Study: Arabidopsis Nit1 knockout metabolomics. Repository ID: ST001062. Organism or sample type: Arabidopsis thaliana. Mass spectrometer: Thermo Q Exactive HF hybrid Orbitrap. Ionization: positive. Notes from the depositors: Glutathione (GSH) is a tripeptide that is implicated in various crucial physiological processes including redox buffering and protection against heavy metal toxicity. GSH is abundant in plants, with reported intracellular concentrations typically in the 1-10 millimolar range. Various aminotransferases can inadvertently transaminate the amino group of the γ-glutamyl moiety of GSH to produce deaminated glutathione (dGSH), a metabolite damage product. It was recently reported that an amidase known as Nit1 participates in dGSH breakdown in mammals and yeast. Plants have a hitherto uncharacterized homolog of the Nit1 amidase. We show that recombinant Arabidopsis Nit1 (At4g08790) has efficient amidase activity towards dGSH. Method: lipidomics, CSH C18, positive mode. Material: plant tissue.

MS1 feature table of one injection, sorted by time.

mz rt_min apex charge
180.4033 8.35 7.1e5 -
571.5248 8.35 6.5e5 -
573.5391 8.35 6.5e5 -
871.5729 8.35 5.7e5 -
543.4933 8.35 7.4e5 -
123.1169 8.35 6.7e5 -
218.1987 8.35 6.1e5 -
737.6006 8.36 3.5e6 1
863.6740 8.36 2.0e6 1
779.5847 8.36 9.3e5 1
652.5672 8.36 6.5e5 -
803.7109 8.37 1.1e6 1
817.6123 8.37 9.0e5 -
745.7059 8.37 6.2e5 -
698.5889 8.38 1.6e6 1
813.6603 8.39 1.1e6 -
784.5502 8.39 6.1e5 -
1033.2898 8.40 2.2e6 1
981.3723 8.40 1.7e6 -
1052.3569 8.40 1.0e6 -
981.4342 8.40 7.5e5 -
247.1669 8.40 6.1e5 -
214.1059 8.40 5.4e5 -
245.0736 8.41 1.8e6 -
245.3236 8.41 1.7e6 -
965.2558 8.41 1.1e6 1
983.3966 8.41 9.9e5 -
245.5651 8.41 2.7e6 2
245.8149 8.41 1.6e6 2
245.0655 8.42 3.0e6 -
245.3155 8.42 2.8e6 1
245.5731 8.42 1.5e6 -
1051.3590 8.42 1.2e6 -
245.8230 8.42 1.0e6 -
1050.3584 8.42 9.8e5 -
679.6192 8.42 7.0e5 1
1053.3562 8.42 5.6e5 1
1031.2902 8.43 2.3e6 1
1007.2900 8.43 2.2e6 1
1024.8032 8.43 8.2e5 1
